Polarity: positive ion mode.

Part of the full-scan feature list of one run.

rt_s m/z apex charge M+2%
411 516.351 4.6e3 1 -
412 496.376 5.9e3 - -
412 266.658 3.5e3 2 -
412 494.360 1.4e4 1 -
412 428.856 1.3e4 - -
412 429.862 6.5e3 - -
412 391.281 6.0e3 1 -
412 369.299 4.8e3 - -
412 466.329 4.3e3 - -
412 722.515 4.2e3 1 34
413 504.305 2.5e4 1 -
413 520.271 1.0e4 1 -
413 477.229 8.4e3 - -
413 260.638 2.1e4 2 -
414 608.324 8.0e3 1 -
414 184.072 6.8e3 - -
414 524.607 4.3e3 - -
414 323.638 3.9e3 2 -
415 239.966 4.6e3 - -
415 476.370 1.6e4 1 -
415 417.299 3.6e3 1 -
416 125.085 6.1e3 - -
416 538.343 3.5e3 - -
416 312.362 9.5e3 - -
416 337.105 3.5e3 1 -
417 669.414 3.5e3 - -
417 115.963 6.9e3 - -
417 400.378 6.3e3 1 -
417 371.765 5.5e3 2 -
417 261.130 3.9e3 - -
417 362.237 3.3e3 - -
418 478.328 2.1e4 1 -
418 225.911 9.1e3 1 -
418 184.002 6.3e3 - -
418 239.966 4.6e3 - -
418 309.203 8.4e3 1 -
418 526.314 6.4e3 - -
418 627.531 4.9e3 1 -
418 369.295 5.2e3 1 -
418 413.269 4.2e3 - -
418 574.386 3.5e3 - -
419 185.114 5.2e3 - -
419 343.285 6.6e3 - -
419 229.142 3.9e3 - -
420 508.338 6.2e3 1 -
420 229.139 4.2e3 - -
420 367.322 3.8e3 - -
420 441.188 6.6e3 - -
420 516.347 4.1e3 1 -
421 338.346 8.9e3 - -
421 280.099 7.6e3 - -
421 550.388 2.6e4 1 -
421 572.368 2.5e4 1 -
421 808.581 1.9e4 1 -
421 806.565 7.6e3 - -
421 867.545 6.9e3 1 -
421 448.290 6.2e3 - -
421 832.578 5.3e3 1 -
421 811.598 4.8e3 - -
421 754.532 4.2e3 - -
421 802.530 3.7e3 - -
421 768.581 3.5e3 1 -
421 835.664 3.3e3 - -
421 566.276 2.3e4 - -
421 518.256 1.6e4 1 -
421 520.773 1.1e4 - -
421 760.929 9.5e3 2 -
421 512.283 9.0e3 2 -
421 302.616 7.1e3 2 -
421 583.268 6.5e3 1 -
421 579.270 3.9e3 - -
421 620.192 3.8e3 1 68
421 262.637 3.8e3 - -
421 495.235 3.6e3 - -
421 262.156 3.2e3 - -
422 269.643 2.9e4 2 -
422 504.533 2.5e4 - -
422 464.531 1.7e4 - -
422 985.612 1.3e4 1 24
422 421.271 1.2e4 1 -
422 500.244 1.1e4 - -
422 493.810 1.0e4 2 -
422 290.139 9.3e3 - -
422 529.253 7.9e3 2 -
422 271.980 5.6e3 - -
422 252.649 5.5e3 2 -
422 530.255 4.8e3 - -
422 940.533 4.5e3 1 -
422 459.218 4.4e3 - -
422 281.154 3.7e3 - -
422 577.246 3.2e3 - -
422 273.163 1.5e4 - -
422 483.945 1.5e4 - -
422 762.585 3.7e3 - -
422 503.290 3.6e3 - -
422 270.622 3.5e3 - -
422 541.293 1.0e4 2 -
422 781.947 6.2e3 2 -
423 514.333 2.0e4 2 -
423 273.670 1.0e4 - -
423 500.799 5.7e3 - -
423 491.794 4.7e3 2 -
423 627.469 2.6e4 1 -
423 526.173 1.8e4 - -
423 531.308 1.2e4 2 -
423 533.305 7.9e3 2 -
423 291.646 5.9e3 - -
423 794.995 5.3e3 2 -
423 177.957 4.8e3 - -
423 839.522 4.8e3 2 -
423 532.807 3.2e3 - -
423 184.072 1.3e4 - -
423 530.377 1.2e4 - -
423 805.027 1.2e4 2 -
423 294.187 1.2e4 2 -
423 311.161 9.1e3 2 -
423 370.367 8.0e3 - -
423 528.918 7.2e3 - -
423 283.661 6.2e3 2 -
423 272.656 4.1e3 - -
423 388.203 3.7e3 2 -
423 299.655 3.5e3 2 -
423 510.769 3.3e3 - -
424 546.774 2.6e4 - -
424 552.331 1.3e4 2 -
424 535.358 1.2e4 2 -
424 554.334 9.4e3 2 -
424 808.027 8.3e3 2 -
424 303.193 7.8e3 2 -
424 283.175 6.1e3 - -
424 375.214 5.1e3 - -
424 312.159 3.9e3 - -
424 646.277 1.7e4 1 18
424 592.345 9.9e3 1 18
424 626.301 8.6e3 - -
424 332.626 7.3e3 - -
424 585.829 3.6e3 2 -
424 631.329 2.2e4 1 -
424 600.401 1.6e4 1 -
424 323.638 1.4e4 2 -
424 625.312 1.4e4 - -
424 630.302 4.8e3 - -
425 442.389 2.0e4 1 -
425 614.337 7.9e3 1 -
425 315.650 6.9e3 2 -
425 735.418 6.4e3 1 -
425 622.384 5.8e3 1 -
425 332.132 3.7e3 - -
425 468.438 5.7e3 1 -
425 589.437 2.5e4 1 7
426 475.281 1.4e4 1 -
426 396.383 3.9e3 - -
426 355.283 3.5e3 - -
426 339.288 1.4e4 1 -
426 533.284 8.7e3 1 -
426 549.251 4.8e3 - -
426 255.943 3.2e3 - -
427 385.292 3.4e3 - -
427 143.994 5.8e3 - -
427 167.011 5.6e3 - -
427 297.243 4.4e3 1 -
428 273.646 1.3e4 - -
428 367.321 9.8e3 1 -
428 490.329 9.6e3 1 -
428 214.917 9.4e3 - -
428 503.245 7.3e3 - -
428 530.321 2.5e4 1 -
428 297.239 5.2e3 1 -
428 261.130 4.0e3 - -
428 371.767 5.7e3 2 -
428 428.333 4.0e3 - -
428 724.531 3.9e3 - -
428 217.101 5.0e3 - -
429 225.911 7.8e3 - -
429 569.359 4.1e3 2 -
429 651.328 3.9e3 1 -
429 634.338 1.4e4 1 8
429 588.342 7.7e3 - -
429 513.297 6.5e3 1 -
429 336.648 5.2e3 1 -
429 229.142 4.6e3 - -
429 295.678 4.5e3 - -
429 657.344 3.5e3 1 -
429 286.681 6.7e3 2 -
429 472.360 3.2e3 1 -
430 337.104 3.2e3 - -
430 488.357 2.0e4 - -
430 217.104 6.0e3 - -
431 413.272 4.7e3 1 -
431 412.776 3.5e3 - -
432 706.527 4.2e3 1 -
432 564.262 1.3e4 1 -
432 409.163 3.7e3 - -
432 548.295 2.9e4 1 -
432 282.635 1.8e4 - -
432 341.304 1.7e4 1 -
432 359.150 1.3e4 1 -
432 325.201 8.2e3 1 28
432 357.142 3.9e3 - -
432 582.232 3.2e3 1 48
433 285.221 1.4e4 1 -
433 267.210 4.9e3 - -
433 347.195 4.5e3 - -
433 422.727 4.4e3 - -
433 766.568 3.3e3 - -
433 867.541 9.7e3 1 -
433 754.536 6.3e3 1 -
433 802.534 6.1e3 - -
433 768.576 5.6e3 1 -
433 835.664 5.3e3 - -
433 804.548 4.9e3 - -
433 741.533 4.3e3 1 -
433 865.530 4.0e3 1 -
433 666.481 3.8e3 - -
433 893.558 3.5e3 1 -
433 502.261 1.0e4 - -
433 300.288 7.9e3 1 -
433 567.272 7.5e3 - -
433 798.541 4.2e3 - -
433 354.293 4.2e3 - -
433 666.472 3.8e3 - -
433 507.239 3.8e3 - -
433 479.246 3.7e3 - -
433 807.567 3.7e3 - -
433 603.927 3.5e3 2 -
433 604.201 3.4e3 - -
433 522.248 2.8e4 1 41
433 477.315 1.4e4 2 -
433 261.646 8.9e3 - -
433 282.140 7.3e3 - -
433 478.320 6.8e3 - -
433 953.624 6.7e3 1 27
433 283.137 6.1e3 - -
433 463.261 5.8e3 - -
433 987.568 5.8e3 1 51
433 504.779 5.5e3 1 -
433 513.264 4.9e3 2 -
433 926.557 4.7e3 1 -
433 313.330 4.3e3 - -
433 496.288 4.0e3 2 -
433 991.577 3.5e3 - -
433 254.158 3.3e3 - -
434 969.595 2.3e4 1 16
434 488.538 2.3e4 - -
434 448.318 2.2e4 - -
434 484.251 1.6e4 - -
434 467.936 1.6e4 - -
434 931.648 1.5e4 1 14
434 392.292 1.3e4 1 -
434 253.652 1.2e4 - -
434 265.166 8.7e3 2 -
434 388.393 7.0e3 1 -
434 244.654 6.4e3 - -
434 423.285 5.6e3 1 -
434 751.399 4.9e3 - -
434 470.620 4.9e3 - -
434 975.607 4.3e3 1 -
434 736.936 4.1e3 1 -
434 271.616 4.0e3 - -
434 469.111 4.0e3 - -
434 471.830 3.5e3 - -
434 833.584 3.2e3 - -
434 470.351 3.2e3 - -
434 546.341 1.6e4 1 -
434 534.301 9.4e3 1 -
434 274.168 7.4e3 - -
434 282.143 7.2e3 - -
434 478.327 6.3e3 - -
434 991.585 3.4e3 1 -
434 716.589 3.2e3 1 -
434 508.604 1.9e4 - -
434 506.327 7.5e3 2 -
434 254.641 3.1e3 - -
435 507.333 5.1e3 2 -
435 473.298 3.9e3 - -
435 273.663 1.7e4 - -
435 274.673 1.2e4 2 -
435 733.402 4.6e3 1 -
435 456.623 2.6e4 - -
436 445.121 5.7e3 - -
436 478.386 1.5e4 1 -
436 282.281 5.1e3 - -
436 485.112 2.2e4 1 22
437 104.106 2.3e4 1 -
437 279.233 1.9e4 1 -
437 504.402 8.3e3 1 -
437 317.177 4.6e3 - -
437 496.340 3.6e3 - -
437 335.152 3.4e3 - -
438 598.381 4.4e3 - -
439 751.412 1.5e4 1 9
439 265.650 1.3e4 2 -
439 487.247 7.2e3 - -
439 320.329 4.6e3 - -
439 492.572 2.1e4 - -
439 338.339 4.2e3 - -
439 530.294 7.2e3 1 -
439 450.292 4.2e3 - -
439 534.390 2.3e4 1 -
439 399.770 7.2e3 - -
439 556.374 4.2e3 1 -
440 340.392 8.4e3 - -
440 413.271 5.8e3 - -
440 337.272 3.9e3 - -
440 377.267 3.3e3 - -
440 326.305 1.2e4 - -
440 508.435 6.0e3 1 -
440 558.389 5.9e3 - -
440 263.237 4.0e3 - -
440 536.407 2.8e4 - -
441 215.092 4.5e3 - -
441 355.282 3.7e3 - -
441 383.277 3.3e3 - -
442 185.114 5.1e3 - -
442 186.981 3.4e3 - -
442 552.329 3.4e3 - -
443 133.063 4.0e3 - -
443 166.103 3.3e3 - -
443 493.321 1.7e4 - -
443 337.104 4.0e3 1 -
443 538.343 3.4e3 - -
444 361.234 1.3e4 1 -
444 143.958 6.0e3 - -
444 305.244 3.5e3 - -
444 371.766 5.9e3 - -
444 412.778 3.2e3 - -
444 134.117 3.8e3 - -
444 496.339 8.8e3 1 -
444 184.984 8.1e3 - -
444 478.327 6.6e3 1 -
444 229.139 4.7e3 - -
444 751.394 4.5e3 1 -
444 617.469 4.1e3 1 -
445 813.687 4.2e3 - -
445 428.335 5.1e3 - -
445 265.650 4.0e3 2 -
446 514.327 1.9e4 1 -
446 413.270 6.3e3 - -
446 538.386 1.2e4 1 -
446 338.344 3.7e3 - -
447 560.373 5.0e3 - -
447 730.523 3.5e3 - -
447 558.385 3.5e3 - -
447 536.408 1.4e4 - -
448 351.217 2.0e4 1 15
448 293.225 9.8e3 1 -
448 540.339 9.0e3 1 -
448 435.181 8.2e3 1 -
448 754.533 6.5e3 1 50
448 768.581 5.9e3 1 -
448 802.534 5.4e3 - -
448 383.164 5.4e3 1 -
448 229.142 4.9e3 - -
448 717.410 4.3e3 1 -
448 744.590 4.1e3 1 -
448 766.567 4.0e3 - -
448 558.390 3.8e3 - -
448 453.159 3.6e3 1 -
448 452.169 3.6e3 - -
448 812.604 3.6e3 - -
448 493.319 1.9e4 - -
448 247.167 4.7e3 - -
448 807.567 4.0e3 - -
448 756.552 3.8e3 - -
448 259.166 3.8e3 - -
448 128.061 3.7e3 - -
448 280.095 3.2e3 - -
448 502.328 3.3e3 - -
448 218.151 3.2e3 - -
449 560.407 5.8e3 1 -
449 562.424 1.6e4 1 -
449 480.343 1.5e4 1 -
449 584.403 4.1e3 - -
449 679.415 5.4e3 1 -
450 460.272 3.3e3 - -
450 546.484 3.9e3 - -
450 217.104 6.2e3 - -
450 149.081 4.6e3 - -
450 241.885 6.8e3 - -
450 151.034 6.6e3 - -
450 382.315 3.1e3 - -
451 256.263 1.9e4 1 -
451 343.285 1.4e4 - -
451 371.765 4.2e3 - -
451 867.541 3.4e3 - -
451 709.494 3.6e3 - -
452 378.298 5.0e3 - -
452 166.103 3.3e3 - -
452 229.139 5.0e3 - -
452 334.204 4.9e3 - -
452 318.229 4.0e3 - -
452 311.151 1.2e4 1 40
452 352.177 1.2e4 1 37
452 219.210 1.1e4 1 -
452 238.222 6.1e3 - -
452 293.177 3.7e3 - -
452 280.095 3.3e3 - -
453 742.775 1.4e4 - -
453 796.546 1.1e4 1 -
453 755.494 4.9e3 - -
